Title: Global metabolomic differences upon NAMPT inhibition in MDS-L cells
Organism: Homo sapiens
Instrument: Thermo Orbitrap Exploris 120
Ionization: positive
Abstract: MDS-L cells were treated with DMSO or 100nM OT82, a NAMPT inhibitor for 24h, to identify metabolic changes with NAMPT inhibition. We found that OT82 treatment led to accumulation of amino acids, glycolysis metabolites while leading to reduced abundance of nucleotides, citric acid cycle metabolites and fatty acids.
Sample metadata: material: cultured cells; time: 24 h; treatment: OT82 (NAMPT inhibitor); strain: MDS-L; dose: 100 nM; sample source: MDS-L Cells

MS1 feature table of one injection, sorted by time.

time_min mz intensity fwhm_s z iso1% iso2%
0.80 496.817 4.0e4 2 - - -
0.80 146.980 3.7e4 1 - - -
0.80 556.838 3.5e4 1 - - -
0.80 202.180 3.2e4 2 - - -
0.80 108.081 3.1e4 2 - - -
0.80 818.737 3.0e4 2 - - -
0.80 676.797 2.9e4 2 - - -
0.80 840.720 2.7e4 1 - - -
0.80 228.232 2.7e4 38 - - -
0.80 307.083 2.5e5 2 2 29 -
0.80 450.032 1.1e5 1 - - -
0.80 448.291 7.8e4 1 - - -
0.80 472.014 5.8e4 2 - - -
0.80 241.155 5.2e4 1 - - -
0.80 198.087 5.1e4 2 - - -
0.80 370.839 4.6e4 2 - - -
0.80 293.907 4.2e4 2 - - -
0.80 269.211 4.0e4 63 - - -
0.80 139.050 4.0e4 1 - - -
0.80 346.047 3.9e4 1 - - -
0.80 154.086 3.4e4 2 - - -
0.80 145.026 3.3e4 2 - - -
0.80 275.935 3.3e4 5 - - -
0.80 569.991 2.9e4 1 - - -
0.80 79.031 2.9e4 2 - - -
0.81 176.055 3.9e5 1 1 11 -
0.81 150.058 2.7e5 1 - - -
0.81 198.037 1.7e5 1 - - -
0.81 158.045 1.2e5 1 - - -
0.81 166.053 1.1e5 2 - - -
0.81 220.019 1.1e5 1 - - -
0.81 199.180 8.1e4 65 - - -
0.81 134.045 7.6e4 2 - - -
0.81 291.907 7.3e4 10 - - -
0.81 188.035 4.8e4 1 - - -
0.81 218.139 4.4e4 1 - - -
0.81 339.978 4.3e4 1 - - -
0.81 122.097 4.2e4 2 - - -
0.81 82.020 3.7e4 4 - - -
0.81 79.039 3.6e4 2 - - -
0.81 231.904 3.3e4 7 - - -
0.81 80.028 3.3e4 2 - - -
0.81 79.012 2.8e4 3 - - -
0.81 165.055 8.1e4 2 - - -
0.81 272.862 4.2e4 5 - - -
0.81 79.013 3.8e4 2 - - -
0.81 392.821 3.7e4 4 - - -
0.81 274.901 3.2e4 4 - - -
0.81 215.016 2.8e4 2 - - -
0.81 167.079 2.7e4 3 - - -
0.81 146.027 2.7e4 1 - - -
0.81 79.004 2.5e4 3 - - -
0.82 174.953 1.7e5 8 - - -
0.82 174.957 1.7e5 11 - - -
0.82 201.927 1.0e5 9 - - -
0.82 268.821 4.5e4 7 - - -
0.82 131.053 3.5e4 2 - - -
0.82 178.949 3.5e4 10 - - -
0.82 173.916 3.2e4 3 - - -
0.82 178.993 3.0e4 2 - - -
0.82 313.889 2.8e4 2 - - -
0.82 253.886 2.6e4 4 - - -
0.82 146.165 1.3e5 2 - - -
0.82 251.889 4.8e4 5 - - -
0.82 352.803 3.1e4 3 - - -
0.82 151.937 2.9e4 12 - - -
0.82 254.824 2.7e4 2 - - -
0.83 133.930 2.9e4 13 - - -
0.83 131.930 1.1e5 10 - - -
0.83 176.954 4.0e4 6 - - -
0.84 172.956 5.0e5 10 1 5 -
0.84 149.940 9.4e4 11 - - -
0.84 151.941 3.5e4 12 - - -
0.84 170.961 3.2e4 7 - - -
0.84 145.097 2.8e4 11 - - -
0.84 218.984 6.0e4 22 - - -
0.84 203.975 4.2e4 7 - - -
0.84 330.821 3.2e4 5 - - -
0.84 171.959 2.6e4 10 - - -
0.84 362.985 3.5e4 6 - - -
0.84 228.899 3.4e4 10 - - -
0.84 90.008 3.0e4 4 - - -
0.84 592.941 2.8e4 9 - - -
0.85 229.907 1.0e5 7 - - -
0.85 97.514 7.0e4 2 - - -
0.85 177.952 5.0e4 9 - - -
0.85 450.019 4.9e4 7 - - -
0.85 134.039 4.1e4 7 - - -
0.85 110.522 2.8e4 3 - - -
0.85 428.037 1.8e5 12 1 12 -
0.85 133.927 3.1e4 9 - - -
0.86 238.952 5.6e4 11 - - -
0.86 127.979 4.3e4 9 - - -
0.86 175.955 1.2e5 9 - - -
0.86 177.008 3.0e4 9 - - -
0.87 195.968 1.1e5 18 - - -
0.87 182.029 1.2e5 8 - - -
0.87 97.514 9.5e4 2 - - -
0.88 100.076 4.0e5 14 - - -
0.88 236.957 1.4e5 19 - - -
0.88 234.957 9.9e4 24 - - -
0.88 176.952 5.9e4 9 - - -
0.88 90.008 5.5e4 2 - - -
0.88 330.073 2.0e5 2 1 13 -
0.88 129.055 5.3e4 2 - - -
0.88 168.983 4.5e4 8 - - -
0.88 214.939 3.4e4 7 - - -
0.89 150.058 7.0e4 2 - - -
0.89 213.941 4.6e4 16 - - -
0.89 193.930 1.9e5 19 - - -
0.89 148.043 1.5e5 2 - - -
0.89 198.037 1.4e5 2 - - -
0.89 166.053 1.2e5 2 - - -
0.89 613.160 5.6e4 2 - - -
0.89 119.001 3.8e4 21 - - -
0.89 176.055 2.1e5 2 - - -
0.89 448.291 1.2e5 6 - - -
0.89 211.941 9.3e4 16 - - -
0.89 134.045 6.5e4 2 - - -
0.89 158.045 6.0e4 2 - - -
0.89 110.522 4.2e4 2 - - -
0.89 194.938 3.7e4 4 - - -
0.90 237.955 6.5e4 13 - - -
0.90 105.520 5.8e4 21 - - -
0.90 129.055 5.8e4 6 - - -
0.90 215.016 4.4e4 2 - - -
0.90 260.391 4.4e4 8 - - -
0.90 174.944 3.7e4 2 - - -
0.90 140.987 3.3e4 3 - - -
0.90 158.998 2.8e4 8 - - -
0.90 261.491 5.7e4 20 - - -
0.90 526.954 3.3e4 16 - - -
0.90 109.020 2.8e4 7 - - -
0.91 349.118 4.1e4 2 - - -
0.91 222.113 4.1e4 15 - - -
0.91 165.055 1.0e5 5 - - -
0.91 106.086 6.3e4 58 - - -
0.91 177.958 5.7e4 19 - - -
0.91 173.977 5.0e4 9 - - -
0.91 190.071 3.8e4 7 - - -
0.91 212.053 3.4e4 6 - - -
0.92 344.059 6.2e4 7 - - -
0.92 142.991 3.1e4 12 - - -
0.92 114.055 7.1e4 65 - - -
0.92 101.012 4.9e4 4 - - -
0.92 252.944 2.7e4 25 - - -
0.93 224.948 1.3e5 10 - - -
0.93 97.534 3.2e4 12 - - -
0.93 155.081 3.0e4 15 - - -
0.93 86.506 2.8e4 3 - - -
0.93 140.996 6.6e4 56 - - -
0.94 144.957 8.4e4 50 - - -
0.94 90.008 9.0e4 4 - - -
0.94 106.520 6.0e4 9 - - -
0.94 253.216 2.9e4 56 - - -
0.94 101.011 5.5e4 1 - - -
0.94 109.022 4.6e4 6 - - -
0.94 136.076 4.0e4 5 - - -
0.94 297.242 3.1e4 32 - - -
0.95 144.982 9.7e4 16 - - -
0.95 257.902 9.3e4 24 - - -
0.95 173.980 8.9e4 12 - - -
0.95 183.084 6.1e4 5 - - -
0.95 101.012 5.7e4 3 - - -
0.95 186.009 4.9e4 12 - - -
0.95 355.855 4.1e4 8 - - -
0.96 175.942 2.0e5 32 - - -
0.96 170.982 1.3e5 12 - - -
0.96 136.062 9.2e4 58 - - -
0.96 162.993 6.0e4 9 - - -
0.96 101.060 3.9e4 2 - - -
0.96 126.987 3.5e4 16 - - -
0.96 69.994 2.8e4 2 - - -
0.96 183.988 2.6e4 8 - - -
0.96 190.988 2.3e5 13 - - -
0.96 126.972 2.1e5 11 - - -
0.96 186.981 1.4e5 56 - - -
0.96 142.966 1.3e5 12 - - -
0.96 369.352 5.5e4 58 - - -
0.96 87.100 5.0e4 9 - - -
0.97 101.010 4.3e4 5 - - -
0.97 114.526 4.5e4 12 - - -
0.97 109.022 4.2e4 3 - - -
0.97 112.021 2.9e4 11 - - -
0.98 141.983 2.9e4 16 - - -
0.98 322.077 1.5e5 8 - - -
0.98 168.013 8.0e4 12 - - -
0.98 196.008 2.6e4 8 - - -
0.98 107.020 3.1e4 13 - - -
0.99 137.988 1.4e5 32 - - -
0.99 305.098 1.3e5 8 - - -
0.99 238.928 1.1e5 38 - - -
0.99 214.004 1.0e5 12 - - -
0.99 110.522 6.2e4 7 - - -
0.99 120.027 4.6e4 12 - - -
0.99 140.071 2.6e4 22 - - -
0.99 133.105 4.1e5 9 - - -
0.99 327.080 6.1e4 8 - - -
0.99 319.955 3.9e4 4 - - -
1.00 97.992 3.1e4 38 - - -
